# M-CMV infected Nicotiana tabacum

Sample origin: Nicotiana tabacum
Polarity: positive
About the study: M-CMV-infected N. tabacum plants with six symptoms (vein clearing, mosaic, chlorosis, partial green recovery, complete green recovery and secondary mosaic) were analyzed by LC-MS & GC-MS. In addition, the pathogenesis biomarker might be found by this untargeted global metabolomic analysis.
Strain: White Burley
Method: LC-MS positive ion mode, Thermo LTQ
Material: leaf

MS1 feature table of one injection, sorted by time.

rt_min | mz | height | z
5.14 | 652.2 | 1.1e5 | 1
5.14 | 305.2 | 9.8e4 | 1
5.14 | 657.5 | 9.2e4 | 1
5.14 | 338.1 | 8.6e4 | 1
5.15 | 95.8 | 1.6e5 | -
5.15 | 343.3 | 1.3e5 | 1
5.15 | 612.3 | 6.8e4 | 1
5.15 | 617.5 | 6.8e4 | 1
5.16 | 645.5 | 9.6e5 | 1
5.16 | 640.2 | 9.1e5 | 1
5.16 | 713.3 | 6.3e4 | 1
5.17 | 713.0 | 5.7e4 | -
5.18 | 333.4 | 5.9e4 | -
5.18 | 305.3 | 9.1e4 | -
5.18 | 328.2 | 7.3e4 | -
5.20 | 294.2 | 6.2e4 | -
5.21 | 687.5 | 2.7e5 | 1
5.21 | 244.0 | 9.0e4 | 1
5.21 | 591.5 | 8.9e4 | -
5.21 | 682.3 | 7.3e4 | 1
5.21 | 407.4 | 6.4e4 | 1
5.21 | 370.2 | 6.3e4 | 1
5.23 | 654.3 | 1.7e6 | 1
5.23 | 659.5 | 1.5e6 | 1
5.23 | 653.7 | 2.6e5 | -
5.23 | 727.2 | 8.6e4 | -
5.24 | 324.5 | 6.8e6 | 1
5.24 | 346.4 | 1.1e6 | 1
5.24 | 323.6 | 1.1e6 | -
5.24 | 647.4 | 4.9e5 | -
5.24 | 345.4 | 1.9e5 | -
5.24 | 377.5 | 1.6e5 | -
5.24 | 322.6 | 1.3e5 | -
5.24 | 670.5 | 1.1e5 | -
5.24 | 668.4 | 9.8e4 | -
5.24 | 376.4 | 7.7e4 | -
5.25 | 296.2 | 1.3e5 | 1
5.26 | 235.2 | 9.1e4 | 1
5.26 | 729.5 | 6.7e4 | 1
5.27 | 340.2 | 3.8e5 | 1
